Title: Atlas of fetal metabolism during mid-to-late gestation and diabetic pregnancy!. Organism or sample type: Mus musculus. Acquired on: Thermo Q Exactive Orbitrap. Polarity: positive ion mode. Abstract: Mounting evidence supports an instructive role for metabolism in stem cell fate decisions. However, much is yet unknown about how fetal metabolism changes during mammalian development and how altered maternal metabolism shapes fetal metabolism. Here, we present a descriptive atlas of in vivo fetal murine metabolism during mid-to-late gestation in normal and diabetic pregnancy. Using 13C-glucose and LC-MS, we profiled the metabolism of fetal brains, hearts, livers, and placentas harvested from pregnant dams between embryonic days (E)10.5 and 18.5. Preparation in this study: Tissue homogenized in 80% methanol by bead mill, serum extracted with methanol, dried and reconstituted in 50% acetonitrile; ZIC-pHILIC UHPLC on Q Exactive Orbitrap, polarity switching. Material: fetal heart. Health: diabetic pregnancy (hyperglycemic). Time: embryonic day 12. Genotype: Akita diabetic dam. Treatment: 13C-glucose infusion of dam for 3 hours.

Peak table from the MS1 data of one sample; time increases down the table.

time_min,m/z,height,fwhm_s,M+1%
19.04,850.6272,7.1e3,31,-
19.04,736.6728,6.9e3,17,-
19.04,718.6957,6.7e3,17,-
19.04,350.0063,6.4e3,48,-
19.04,200.1834,6.2e3,376,-
19.10,288.0061,7.4e4,65,9
19.10,243.9801,6.6e4,58,-
19.10,198.9225,5.0e4,58,-
19.10,622.7253,4.4e4,55,-
19.10,744.6628,2.4e4,44,26
19.10,844.6188,1.5e4,41,-
19.10,806.6628,1.2e4,44,-
19.10,675.7067,1.1e4,38,68
19.10,245.9786,1.0e4,31,-
19.10,582.7069,9.8e3,51,-
19.10,667.7195,9.7e3,24,-
19.10,928.6020,9.7e3,48,-
19.10,684.6924,9.4e3,21,-
19.10,424.8111,9.4e3,58,-
19.10,683.6937,8.4e3,21,-
19.10,944.5761,8.2e3,37,-
19.10,176.8818,7.0e3,20,-
19.10,436.7244,6.9e3,37,-
19.10,259.1292,6.8e3,58,-
19.10,725.6838,6.8e3,27,-
19.10,504.7330,6.6e3,27,-
19.10,598.6805,6.5e3,44,-
19.10,737.6737,6.4e3,21,-
19.15,277.0942,6.2e4,75,-
19.15,660.6808,2.7e4,48,-
19.15,624.7235,2.0e4,55,46
19.15,560.7249,1.8e4,51,-
19.15,760.6366,1.3e4,48,-
19.15,828.6457,1.3e4,38,-
19.15,662.6793,1.2e4,51,-
19.15,762.6355,8.4e3,34,-
19.15,279.0924,8.3e3,82,-
19.15,250.0612,8.1e3,65,-
19.15,250.0069,8.0e3,68,-
19.15,726.6832,7.6e3,31,-
